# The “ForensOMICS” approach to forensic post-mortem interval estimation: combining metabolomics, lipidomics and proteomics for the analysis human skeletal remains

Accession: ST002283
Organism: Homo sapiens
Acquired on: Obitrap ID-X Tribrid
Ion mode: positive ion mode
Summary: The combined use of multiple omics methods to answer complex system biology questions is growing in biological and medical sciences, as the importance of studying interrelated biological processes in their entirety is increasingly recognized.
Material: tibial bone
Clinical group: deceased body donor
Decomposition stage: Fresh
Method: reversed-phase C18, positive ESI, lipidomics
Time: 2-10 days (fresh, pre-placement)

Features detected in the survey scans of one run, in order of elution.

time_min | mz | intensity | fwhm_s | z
8.27 | 774.6258 | 4.8e5 | 10 | -
8.27 | 713.0113 | 4.3e5 | 4 | -
8.27 | 596.5079 | 4.0e5 | 6 | -
8.28 | 877.7300 | 1.9e6 | 13 | 1
8.28 | 854.6729 | 6.1e5 | 7 | 1
8.28 | 868.6895 | 5.8e5 | 10 | -
8.28 | 802.6572 | 5.7e5 | 9 | -
8.28 | 793.0663 | 4.1e5 | 21 | -
8.28 | 856.6861 | 3.8e5 | 5 | -
8.28 | 781.6224 | 1.1e6 | 5 | 1
8.28 | 909.7189 | 9.4e5 | 22 | -
8.28 | 924.7009 | 6.1e5 | 18 | -
8.28 | 946.1552 | 4.4e5 | 9 | -
8.28 | 1003.7645 | 3.9e5 | 15 | -
8.30 | 949.7145 | 1.6e6 | 19 | 1
8.30 | 818.6515 | 1.1e6 | 14 | -
8.30 | 891.7114 | 7.6e5 | 12 | -
8.30 | 940.7249 | 4.2e5 | 21 | -
8.31 | 519.0440 | 4.6e5 | 31 | -
8.33 | 833.6521 | 1.9e6 | 7 | 1
8.34 | 803.6646 | 1.4e6 | 6 | -
8.34 | 425.3134 | 3.6e5 | 3 | -
8.35 | 728.6029 | 1.1e6 | 6 | 1
8.36 | 790.6564 | 2.2e6 | 13 | 1
8.36 | 943.7270 | 1.6e6 | 17 | -
8.36 | 807.6385 | 9.3e5 | 6 | 1
8.37 | 978.7609 | 7.8e5 | 41 | -
8.37 | 740.6057 | 7.5e5 | 6 | 1
8.37 | 907.7027 | 5.2e5 | 18 | -
8.37 | 906.7002 | 4.6e5 | 9 | -
8.38 | 660.5581 | 2.6e6 | 6 | 1
8.38 | 930.7762 | 2.4e6 | 19 | -
8.38 | 824.6623 | 2.3e6 | 7 | 1
8.38 | 762.6260 | 2.2e6 | 15 | 1
8.38 | 836.6621 | 2.0e6 | 6 | 1
8.38 | 684.2048 | 1.9e6 | 5 | 1
8.38 | 820.6673 | 1.6e6 | 23 | 1
8.38 | 848.6982 | 1.5e6 | 14 | 1
8.38 | 549.4894 | 8.7e5 | 6 | -
8.38 | 634.5421 | 6.9e5 | 8 | -
8.38 | 865.5982 | 5.9e5 | 27 | -
8.38 | 722.5943 | 5.8e5 | 20 | -
8.38 | 753.6080 | 5.6e5 | 15 | -
8.38 | 819.6547 | 4.7e5 | 17 | -
8.38 | 743.6237 | 3.9e5 | 6 | -
8.38 | 825.6226 | 3.8e5 | 5 | -
8.39 | 778.6208 | 1.2e6 | 6 | 1
8.39 | 893.7269 | 1.0e6 | 58 | -
8.39 | 688.5881 | 7.0e5 | 6 | 1
8.39 | 985.7149 | 3.8e5 | 14 | -
8.39 | 694.5636 | 3.7e5 | 13 | -
8.40 | 767.6241 | 5.2e5 | 14 | -
8.40 | 658.4765 | 4.8e5 | 30 | -
8.40 | 784.6606 | 4.6e5 | 5 | -
8.41 | 928.7610 | 2.6e6 | 8 | 1
8.41 | 584.5264 | 2.5e6 | 7 | 1
8.41 | 589.4818 | 1.4e6 | 6 | 1
8.41 | 369.3534 | 1.2e6 | 6 | 1
8.41 | 708.5792 | 1.1e6 | 11 | -
8.41 | 686.5735 | 1.1e6 | 9 | 1
8.41 | 602.5158 | 6.4e5 | 4 | -
8.41 | 933.7183 | 6.2e5 | 19 | -
8.41 | 651.4555 | 5.0e5 | 9 | -
8.41 | 578.4150 | 4.4e5 | 6 | -
8.41 | 880.6171 | 4.4e5 | 8 | -
8.41 | 961.8259 | 4.2e5 | 4 | -
8.41 | 541.4520 | 3.9e5 | 64 | -
8.42 | 862.6776 | 1.3e6 | 13 | -
8.42 | 956.7918 | 2.3e6 | 10 | 1
8.42 | 916.7251 | 1.9e6 | 16 | -
8.42 | 994.7582 | 8.1e5 | 30 | 1
8.42 | 1018.8296 | 7.6e5 | 13 | 1
8.42 | 528.4081 | 5.9e5 | 9 | -
8.42 | 1020.7722 | 5.2e5 | 42 | -
8.42 | 976.7455 | 4.5e5 | 34 | -
8.42 | 1030.7924 | 4.4e5 | 24 | -
8.42 | 1155.9743 | 4.3e5 | 5 | -
8.43 | 966.3186 | 9.4e5 | 5 | 1
8.43 | 872.6994 | 8.4e5 | 6 | -
8.43 | 844.6681 | 7.2e5 | 9 | 1
8.43 | 858.6036 | 6.8e5 | 17 | -
8.43 | 1006.7921 | 5.1e5 | 25 | -
8.43 | 709.5825 | 4.9e5 | 10 | -
8.43 | 856.6869 | 4.6e5 | 5 | 1
8.43 | 1008.8078 | 4.1e5 | 13 | -
8.43 | 1010.7572 | 3.7e5 | 7 | -
8.43 | 901.7301 | 3.7e5 | 8 | -
8.44 | 553.7267 | 5.1e5 | 27 | -
8.45 | 880.6863 | 3.8e5 | 5 | -
8.46 | 947.6960 | 4.1e5 | 7 | -
8.47 | 942.7407 | 2.2e6 | 8 | 1
8.47 | 742.6224 | 8.8e5 | 6 | 1
8.47 | 882.7019 | 5.2e5 | 30 | -
8.47 | 728.6418 | 4.6e5 | 3 | -
8.47 | 585.4783 | 3.9e5 | 13 | -
8.47 | 539.0512 | 3.6e5 | 6 | -
8.48 | 728.6044 | 1.7e6 | 4 | 1
8.48 | 734.5954 | 1.1e6 | 9 | 1
8.48 | 883.7046 | 5.5e5 | 32 | -
8.48 | 923.6390 | 4.4e5 | 18 | -
8.48 | 576.4128 | 4.0e5 | 28 | -
8.48 | 793.5980 | 4.0e5 | 6 | -
8.49 | 794.6516 | 1.5e6 | 32 | -
8.49 | 756.6329 | 1.3e6 | 8 | 1
8.49 | 766.6208 | 1.2e6 | 11 | -
8.49 | 898.7662 | 7.2e5 | 6 | -
8.49 | 554.0612 | 5.8e5 | 4 | -
8.49 | 482.3707 | 5.5e5 | 7 | -
8.49 | 983.7986 | 4.4e5 | 26 | -
8.50 | 754.6565 | 1.0e6 | 5 | 1
8.50 | 769.6393 | 6.6e5 | 19 | -
8.50 | 958.7350 | 5.6e5 | 35 | -
8.51 | 726.6263 | 1.0e6 | 6 | 1
8.51 | 651.1235 | 5.7e5 | 4 | -
8.51 | 791.5958 | 5.3e5 | 20 | -
8.52 | 607.0971 | 4.3e5 | 7 | -
8.52 | 683.4856 | 4.0e5 | 4 | -
8.52 | 817.6166 | 3.9e5 | 5 | -
8.52 | 408.3340 | 3.7e5 | 5 | -
8.52 | 622.1064 | 3.6e5 | 6 | -
8.53 | 759.5762 | 7.5e5 | 5 | 1
8.53 | 677.4688 | 3.9e5 | 6 | -
8.53 | 640.5775 | 3.8e5 | 6 | -
8.54 | 752.6413 | 2.0e6 | 13 | 1
8.54 | 850.6779 | 1.9e6 | 7 | 1
8.54 | 744.6521 | 1.8e6 | 12 | 1
8.54 | 654.6528 | 1.6e6 | 3 | 1
8.54 | 792.6365 | 1.6e6 | 6 | 1
8.54 | 768.6361 | 1.2e6 | 19 | -
8.54 | 852.6919 | 1.1e6 | 15 | -
8.54 | 738.6244 | 1.0e6 | 15 | -
8.54 | 863.6812 | 9.1e5 | 5 | -
8.54 | 593.5161 | 7.8e5 | 6 | 1
8.54 | 901.7152 | 7.3e5 | 14 | -
8.54 | 1005.7793 | 5.0e5 | 19 | -
8.54 | 718.6277 | 4.9e5 | 11 | -
8.54 | 815.6814 | 4.4e5 | 5 | -
8.54 | 666.6411 | 3.7e5 | 3 | -
8.54 | 609.5944 | 2.7e6 | 5 | 1
8.54 | 912.7497 | 1.7e6 | 19 | 1
8.54 | 835.5878 | 1.7e6 | 7 | 2
8.54 | 778.0480 | 1.4e6 | 9 | -
8.54 | 857.6006 | 1.1e6 | 36 | -
8.54 | 1036.7734 | 1.1e6 | 33 | -
8.54 | 1080.7998 | 1.0e6 | 6 | -
8.54 | 550.5557 | 1.0e6 | 5 | -
8.54 | 1124.8264 | 9.9e5 | 24 | 1
8.54 | 785.5917 | 9.6e5 | 10 | 1
8.54 | 1168.8524 | 8.9e5 | 21 | -
8.54 | 926.7492 | 8.2e5 | 3 | -
8.54 | 880.1157 | 8.2e5 | 11 | -
8.54 | 672.4912 | 7.3e5 | 14 | -
8.54 | 878.7080 | 7.3e5 | 6 | -
8.54 | 747.5696 | 7.2e5 | 11 | -
8.54 | 510.4380 | 5.9e5 | 35 | -
8.54 | 866.1001 | 5.4e5 | 14 | -
8.54 | 570.4222 | 5.1e5 | 18 | -
8.54 | 832.6355 | 4.8e5 | 11 | -
8.54 | 924.1419 | 4.8e5 | 15 | -
8.54 | 920.6909 | 4.3e5 | 7 | -
8.54 | 629.4697 | 4.2e5 | 23 | -
8.54 | 370.3569 | 4.1e5 | 10 | -
8.54 | 788.6733 | 4.1e5 | 4 | -
8.54 | 760.5432 | 4.1e5 | 33 | -
8.54 | 432.2819 | 3.8e5 | 38 | -
8.54 | 640.5379 | 3.8e5 | 8 | -
8.55 | 631.4724 | 5.0e5 | 7 | -
8.55 | 760.6117 | 4.3e5 | 10 | -
8.56 | 843.5851 | 8.5e5 | 15 | -
8.56 | 979.7644 | 5.8e5 | 48 | -
8.56 | 660.9876 | 5.3e5 | 11 | -
8.56 | 733.5531 | 4.4e5 | 14 | -
8.57 | 748.6111 | 7.1e5 | 7 | 1
8.58 | 761.6549 | 1.9e6 | 6 | 1
8.58 | 816.6409 | 8.7e5 | 5 | -
8.58 | 911.7362 | 8.7e5 | 23 | -
8.58 | 826.6781 | 8.6e5 | 23 | 1
8.58 | 588.5342 | 7.4e5 | 5 | -
8.58 | 946.1557 | 6.2e5 | 5 | -
8.58 | 602.4445 | 5.5e5 | 29 | -
8.58 | 1184.8469 | 4.8e5 | 7 | -
8.58 | 532.3861 | 4.5e5 | 16 | -
8.58 | 959.7259 | 3.8e5 | 12 | -
8.59 | 853.7299 | 1.0e6 | 7 | 1
8.59 | 657.4874 | 1.0e6 | 4 | -
8.59 | 513.4207 | 9.5e5 | 10 | -
8.59 | 563.4044 | 6.5e5 | 15 | -
8.59 | 421.3543 | 5.5e5 | 15 | -
8.59 | 466.3757 | 4.6e5 | 13 | -
8.59 | 452.3237 | 3.9e5 | 9 | -
8.59 | 1013.7848 | 3.7e5 | 31 | -
8.60 | 814.5783 | 8.6e5 | 7 | -
8.60 | 879.6139 | 8.3e5 | 8 | 1
8.60 | 774.6260 | 6.7e5 | 11 | 1
8.60 | 638.9748 | 4.2e5 | 28 | -
8.60 | 884.7126 | 3.7e5 | 20 | -
8.61 | 927.7288 | 2.3e6 | 19 | 1
8.61 | 831.6961 | 1.8e6 | 7 | 1
8.61 | 934.7335 | 1.4e6 | 40 | -
8.61 | 980.7772 | 1.2e6 | 29 | -
8.61 | 952.7378 | 1.1e6 | 16 | -
8.61 | 876.7299 | 9.2e5 | 12 | -
8.61 | 814.6882 | 7.7e5 | 9 | -
8.61 | 721.5767 | 7.4e5 | 11 | -
8.61 | 1004.7765 | 6.7e5 | 36 | -
8.61 | 880.7505 | 6.5e5 | 5 | -
8.61 | 926.7148 | 6.0e5 | 12 | -
8.61 | 908.7171 | 5.9e5 | 20 | -
8.61 | 539.0511 | 3.9e5 | 7 | -
8.61 | 589.5372 | 3.7e5 | 3 | -
8.62 | 984.7507 | 4.6e5 | 41 | -
8.63 | 870.7378 | 7.7e5 | 7 | 1
8.63 | 814.6569 | 4.9e5 | 6 | -
8.64 | 712.5742 | 8.5e5 | 10 | -
8.64 | 553.7262 | 3.7e5 | 5 | -
8.64 | 408.3339 | 3.7e5 | 17 | -
8.64 | 607.4315 | 3.7e5 | 5 | -
8.65 | 954.7554 | 1.5e6 | 21 | -
8.65 | 813.6690 | 1.4e6 | 2 | -
8.65 | 981.7818 | 8.8e5 | 25 | -
8.66 | 864.6936 | 2.3e6 | 9 | 1
8.66 | 894.7392 | 2.2e6 | 28 | -
8.66 | 778.6568 | 2.1e6 | 17 | -
8.66 | 592.5677 | 1.0e6 | 6 | 1
8.66 | 917.7269 | 9.9e5 | 19 | -
8.66 | 811.6074 | 8.2e5 | 7 | 1
8.66 | 1002.8326 | 4.5e5 | 23 | -
8.66 | 923.6384 | 4.1e5 | 14 | -
8.67 | 618.5835 | 9.3e5 | 4 | -
8.67 | 1134.7897 | 6.1e5 | 4 | 1
8.68 | 953.7439 | 2.5e6 | 23 | -
8.68 | 892.7248 | 1.8e6 | 24 | -
8.68 | 843.6332 | 7.0e5 | 11 | 1
8.68 | 717.5230 | 3.9e5 | 8 | -
8.68 | 1030.7930 | 3.7e5 | 9 | -
8.68 | 519.0443 | 3.7e5 | 20 | -
8.69 | 924.7836 | 2.8e6 | 20 | 1
8.69 | 897.7592 | 1.5e6 | 9 | -
8.69 | 813.6847 | 1.3e6 | 5 | -
8.69 | 662.5737 | 1.0e6 | 11 | -
8.70 | 968.8122 | 2.9e6 | 11 | 1
8.70 | 1108.7735 | 6.2e5 | 5 | 1
8.70 | 1008.8076 | 4.6e5 | 24 | -
8.70 | 1017.8162 | 3.8e5 | 21 | -
8.72 | 724.6108 | 1.1e6 | 10 | 1
8.72 | 803.6611 | 7.3e5 | 9 | -
8.72 | 899.6986 | 6.7e5 | 23 | -
8.72 | 818.6520 | 5.4e5 | 16 | -
8.72 | 713.5774 | 4.9e5 | 8 | -
8.72 | 760.5800 | 4.7e5 | 27 | -
8.72 | 860.7011 | 4.7e5 | 16 | -
8.72 | 740.6045 | 4.3e5 | 6 | -
8.72 | 922.6772 | 4.3e5 | 16 | -
8.72 | 994.8255 | 2.1e6 | 33 | 1
8.72 | 988.7822 | 2.0e6 | 28 | 1
8.72 | 644.5994 | 8.7e5 | 4 | 1
8.72 | 663.5760 | 5.4e5 | 16 | -
8.72 | 832.6683 | 5.3e5 | 15 | -
8.73 | 937.7532 | 1.9e6 | 30 | -
8.73 | 876.6622 | 5.0e5 | 9 | -
8.74 | 726.5898 | 1.9e6 | 4 | 1
8.74 | 828.6739 | 1.4e6 | 5 | 1
8.74 | 960.8229 | 1.0e6 | 17 | 1
8.74 | 965.7109 | 5.3e5 | 18 | -
8.74 | 800.6410 | 5.2e5 | 5 | -
8.74 | 880.6162 | 3.7e5 | 9 | -
8.76 | 960.7510 | 1.6e6 | 53 | 1
8.76 | 750.6264 | 1.4e6 | 15 | 1
8.76 | 825.7011 | 1.3e6 | 7 | -
8.76 | 738.5901 | 6.3e5 | 6 | -
8.76 | 539.0505 | 4.5e5 | 4 | -
8.76 | 801.6242 | 4.4e5 | 5 | -
8.77 | 578.4151 | 3.8e5 | 12 | -
8.78 | 752.6050 | 2.1e6 | 6 | 1
8.80 | 952.8155 | 2.0e6 | 21 | 1
8.80 | 921.6838 | 5.2e5 | 24 | -
8.80 | 914.7104 | 4.7e5 | 18 | -
8.81 | 754.6201 | 2.8e6 | 5 | 1
8.81 | 970.7709 | 2.5e6 | 28 | 1
8.81 | 558.5259 | 5.2e5 | 4 | -
8.81 | 947.6953 | 5.0e5 | 5 | -
8.81 | 510.4380 | 4.0e5 | 24 | -
8.81 | 621.7720 | 3.8e5 | 29 | -
8.81 | 364.3435 | 3.7e5 | 27 | -
8.81 | 524.3762 | 3.7e5 | 17 | -
8.82 | 978.8308 | 1.6e6 | 22 | -
8.82 | 779.6604 | 1.1e6 | 17 | -
8.82 | 726.6275 | 5.1e5 | 4 | -
8.82 | 646.6143 | 4.6e5 | 3 | -
8.83 | 846.6832 | 1.7e6 | 6 | -
8.83 | 712.6105 | 1.5e6 | 11 | -
8.83 | 624.5578 | 6.7e5 | 9 | -
8.83 | 601.5402 | 4.8e5 | 3 | -
8.84 | 533.7194 | 5.5e5 | 15 | -
8.84 | 622.1065 | 4.9e5 | 7 | 3
8.86 | 776.6417 | 1.9e6 | 10 | 1
8.86 | 568.5678 | 1.3e6 | 5 | 1
8.86 | 600.5369 | 1.0e6 | 5 | -
8.86 | 572.5052 | 5.3e5 | 4 | -
8.86 | 607.0968 | 4.5e5 | 30 | -
8.86 | 837.6999 | 4.1e5 | 19 | -
8.87 | 804.6727 | 2.1e6 | 10 | 1
8.87 | 610.6261 | 1.2e6 | 4 | 1
8.87 | 369.3533 | 1.0e6 | 7 | 1
8.87 | 816.6737 | 9.6e5 | 4 | -
8.87 | 713.6139 | 7.9e5 | 10 | 1
8.87 | 744.5854 | 7.1e5 | 6 | -
8.87 | 940.7268 | 4.9e5 | 13 | -
8.87 | 788.6098 | 4.8e5 | 20 | -
8.87 | 882.7222 | 4.6e5 | 3 | -
8.87 | 800.5623 | 4.5e5 | 16 | -
8.88 | 972.7371 | 2.4e6 | 4 | 1
8.88 | 565.5682 | 1.5e6 | 5 | 1
8.88 | 959.8120 | 1.1e6 | 18 | -
8.88 | 586.5213 | 3.7e5 | 4 | -
8.88 | 757.6387 | 3.7e5 | 3 | -
8.89 | 968.7558 | 9.0e5 | 32 | -
8.89 | 826.7114 | 7.9e5 | 6 | 1
8.89 | 898.7194 | 4.6e5 | 23 | 1
8.89 | 636.4474 | 3.7e5 | 14 | -
8.90 | 824.6976 | 2.6e6 | 7 | -
8.90 | 979.8370 | 9.3e5 | 20 | -
8.90 | 742.6221 | 6.5e5 | 6 | 1
8.90 | 962.8367 | 4.0e5 | 6 | -
8.90 | 743.5819 | 9.0e5 | 9 | -
8.90 | 801.6229 | 4.3e5 | 20 | -
8.92 | 768.6368 | 2.5e6 | 4 | 1
8.92 | 946.7209 | 1.9e6 | 4 | 1
8.92 | 769.5969 | 1.7e6 | 10 | 1
8.92 | 830.6882 | 1.6e6 | 9 | 1
8.92 | 802.6580 | 1.2e6 | 9 | 1
8.92 | 986.7676 | 1.1e6 | 41 | -
8.92 | 1040.3382 | 9.8e5 | 3 | 1
8.92 | 696.5795 | 7.2e5 | 7 | -
8.92 | 827.6384 | 6.9e5 | 15 | -
8.92 | 964.7173 | 6.2e5 | 6 | -
8.92 | 1012.7826 | 5.7e5 | 8 | -
8.92 | 1053.7727 | 4.7e5 | 8 | -
8.92 | 862.7138 | 4.4e5 | 18 | -
8.92 | 550.4206 | 4.1e5 | 43 | -
8.93 | 920.6917 | 5.0e5 | 12 | -
8.93 | 866.1006 | 4.4e5 | 4 | -
8.94 | 688.5895 | 9.7e5 | 5 | 1
8.94 | 950.7172 | 4.6e5 | 17 | -
8.95 | 820.6670 | 2.0e6 | 4 | -
8.95 | 844.7037 | 1.3e6 | 10 | 1
8.95 | 781.6400 | 1.2e6 | 6 | -
8.95 | 810.6834 | 8.7e5 | 4 | -
8.95 | 952.7700 | 6.9e5 | 10 | -
8.95 | 432.2819 | 4.5e5 | 11 | -
8.95 | 610.5422 | 4.4e5 | 5 | -
8.95 | 553.7269 | 3.9e5 | 4 | -
8.97 | 924.7328 | 1.0e6 | 6 | 1
8.97 | 853.6529 | 6.0e5 | 15 | -
8.97 | 426.3213 | 5.0e5 | 6 | 2
8.97 | 580.5676 | 4.4e5 | 4 | -
8.97 | 958.7361 | 4.3e5 | 20 | -
8.98 | 758.2236 | 1.4e6 | 5 | 1
8.98 | 847.6863 | 1.2e6 | 6 | -
9.00 | 744.6387 | 6.2e5 | 4 | -
9.00 | 636.7818 | 5.7e5 | 6 | -
9.00 | 607.4311 | 5.4e5 | 20 | -
9.00 | 632.5994 | 4.1e5 | 6 | -
9.00 | 911.7771 | 4.1e5 | 22 | -
9.00 | 585.4781 | 3.8e5 | 3 | -
9.00 | 554.0608 | 3.7e5 | 4 | -
9.02 | 771.6549 | 1.8e6 | 6 | 1
9.02 | 710.5949 | 1.3e6 | 12 | 1
9.02 | 795.6123 | 1.2e6 | 9 | 1
9.02 | 728.6413 | 8.3e5 | 4 | 1
9.02 | 722.5949 | 5.5e5 | 15 | -
9.02 | 763.6301 | 4.8e5 | 10 | -
9.02 | 742.6221 | 4.2e5 | 4 | -
9.02 | 580.4307 | 3.7e5 | 4 | -
9.03 | 839.7024 | 1.3e6 | 7 | -
9.03 | 761.5899 | 4.5e5 | 4 | -
9.04 | 829.6757 | 3.9e5 | 3 | -
9.04 | 721.5758 | 3.8e5 | 2 | -
9.05 | 880.7232 | 8.6e5 | 14 | -
9.05 | 853.6962 | 5.6e5 | 8 | -
9.05 | 821.7034 | 4.0e5 | 7 | -
9.05 | 782.6877 | 2.3e6 | 5 | 1
9.05 | 769.6397 | 1.3e6 | 7 | -
9.05 | 636.5577 | 1.2e6 | 2 | -
9.05 | 910.7725 | 6.3e5 | 22 | -
9.05 | 744.6480 | 5.1e5 | 7 | -
9.05 | 797.6231 | 4.4e5 | 4 | -
9.07 | 736.6108 | 1.9e6 | 11 | 1
9.07 | 843.7114 | 1.3e6 | 6 | -
9.07 | 785.6675 | 1.3e6 | 6 | -
9.07 | 740.6383 | 1.1e6 | 15 | 1
9.07 | 1032.8453 | 8.1e5 | 6 | 1
9.07 | 498.4322 | 7.2e5 | 4 | -
9.07 | 882.7388 | 6.4e5 | 19 | -
9.07 | 861.7381 | 6.1e5 | 7 | -
9.07 | 846.7190 | 5.7e5 | 7 | -
9.07 | 1008.8068 | 4.8e5 | 16 | -
9.07 | 908.7508 | 4.4e5 | 6 | -
9.08 | 662.5737 | 2.0e6 | 6 | 1
9.08 | 808.7041 | 1.3e6 | 4 | -
